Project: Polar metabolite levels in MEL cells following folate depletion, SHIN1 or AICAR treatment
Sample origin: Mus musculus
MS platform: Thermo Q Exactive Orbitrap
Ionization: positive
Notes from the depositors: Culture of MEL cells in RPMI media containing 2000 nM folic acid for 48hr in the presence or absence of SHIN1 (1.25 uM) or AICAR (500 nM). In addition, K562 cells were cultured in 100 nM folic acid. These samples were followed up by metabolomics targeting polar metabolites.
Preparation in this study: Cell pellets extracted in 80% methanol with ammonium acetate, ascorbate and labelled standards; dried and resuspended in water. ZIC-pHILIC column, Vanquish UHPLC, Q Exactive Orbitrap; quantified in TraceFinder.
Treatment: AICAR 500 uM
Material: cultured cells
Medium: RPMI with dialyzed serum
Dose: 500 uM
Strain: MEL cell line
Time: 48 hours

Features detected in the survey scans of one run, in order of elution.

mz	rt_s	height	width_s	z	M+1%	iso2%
310.113	436	1.1e6	9	1	17	13
293.075	436	1.0e6	8	-	-	-
170.093	436	7.8e5	11	-	-	-
304.151	436	7.0e5	9	-	-	-
268.103	436	6.6e5	9	-	-	-
109.040	436	6.1e5	9	-	-	-
275.124	436	5.5e5	9	-	-	-
311.100	436	5.2e5	7	-	-	-
371.193	436	5.0e5	8	1	25	-
488.145	436	4.2e5	9	1	19	-
308.098	436	3.9e5	8	-	-	-
428.140	436	3.8e5	6	-	-	-
354.170	436	3.6e5	6	-	-	-
262.056	436	3.3e5	10	-	-	-
367.198	436	3.3e5	7	-	-	-
327.167	436	3.2e5	8	-	-	-
316.114	436	2.8e5	10	-	-	-
341.182	436	2.7e5	6	-	-	-
261.145	437	1.9e6	8	1	15	-
289.103	437	1.6e6	7	1	13	-
319.114	437	8.6e5	9	1	21	-
305.098	437	8.2e5	9	1	14	-
252.072	437	6.7e5	8	-	-	-
374.106	437	5.0e5	7	-	-	-
334.114	437	4.8e5	7	-	-	-
277.103	437	4.6e5	10	-	-	-
298.114	437	4.3e5	8	-	-	-
346.077	437	4.2e5	10	-	-	-
286.104	437	4.0e5	13	-	-	-
301.103	437	4.0e5	10	-	-	-
411.125	437	3.5e5	8	-	-	-
272.124	437	3.4e5	10	-	-	-
315.082	437	3.3e5	13	-	-	-
257.077	437	3.3e5	11	-	-	-
296.098	437	3.2e5	9	-	-	-
272.076	437	2.8e5	10	-	-	-
263.104	437	2.8e5	7	-	-	-
359.059	437	2.8e5	8	-	-	-
338.108	437	2.8e5	9	-	-	-
345.093	437	2.6e5	10	-	-	-
274.054	437	2.5e5	9	-	-	-
187.108	438	2.4e6	11	-	-	-
190.108	438	2.4e6	11	-	-	-
352.124	438	2.3e6	7	1	11	-
214.083	438	2.1e6	9	-	-	-
186.040	438	2.0e6	9	-	-	-
200.017	438	1.9e6	11	-	-	-
127.050	438	1.7e6	14	-	-	-
193.083	438	1.2e6	9	-	-	-
171.040	438	1.1e6	11	-	-	-
205.082	438	1.1e6	11	-	-	-
234.061	438	1.0e6	9	-	-	-
139.050	438	8.8e5	9	-	-	-
333.093	438	8.1e5	8	1	7	-
287.088	438	7.9e5	9	1	19	-
297.093	438	7.9e5	6	1	15	-
247.043	438	7.8e5	9	-	-	-
123.097	438	7.6e5	14	-	-	-
245.077	438	7.2e5	11	-	-	-
266.087	438	7.1e5	9	-	-	-
295.114	438	6.9e5	6	-	-	-
316.103	438	6.6e5	7	-	-	-
283.133	438	6.5e5	24	1	30	-
467.188	438	6.5e5	7	1	18	-
233.077	438	6.4e5	11	-	-	-
291.082	438	6.1e5	8	-	-	-
301.128	438	5.9e5	7	-	-	-
243.098	438	5.5e5	11	-	-	-
164.056	438	5.5e5	11	-	-	-
172.024	438	5.1e5	9	-	-	-
134.045	438	5.0e5	11	-	-	-
324.093	438	5.0e5	10	-	-	-
215.067	438	4.7e5	23	-	-	-
376.135	438	4.7e5	9	-	-	-
259.093	438	4.4e5	9	-	-	-
172.061	438	4.3e5	11	-	-	-
367.135	438	4.3e5	8	-	-	-
353.118	438	4.1e5	7	-	-	-
202.035	438	4.0e5	9	-	-	-
245.113	438	4.0e5	9	-	-	-
424.109	438	3.9e5	9	-	-	-
288.071	438	3.8e5	10	-	-	-
188.056	438	3.7e5	11	-	-	-
214.071	438	3.7e5	11	-	-	-
324.129	438	3.6e5	9	-	-	-
282.083	438	3.5e5	7	-	-	-
191.067	438	3.4e5	9	-	-	-
273.072	438	3.3e5	13	-	-	-
142.050	438	3.3e5	14	-	-	-
227.103	438	3.3e5	11	-	-	-
183.029	438	3.2e5	14	-	-	-
276.072	438	3.2e5	11	-	-	-
243.061	438	3.2e5	18	-	-	-
248.077	438	3.2e5	11	-	-	-
256.093	438	3.1e5	8	-	-	-
321.093	438	3.1e5	14	-	-	-
147.077	438	3.0e5	21	-	-	-
304.066	438	2.8e5	14	-	-	-
357.093	438	2.7e5	8	-	-	-
344.060	438	2.7e5	7	-	-	-
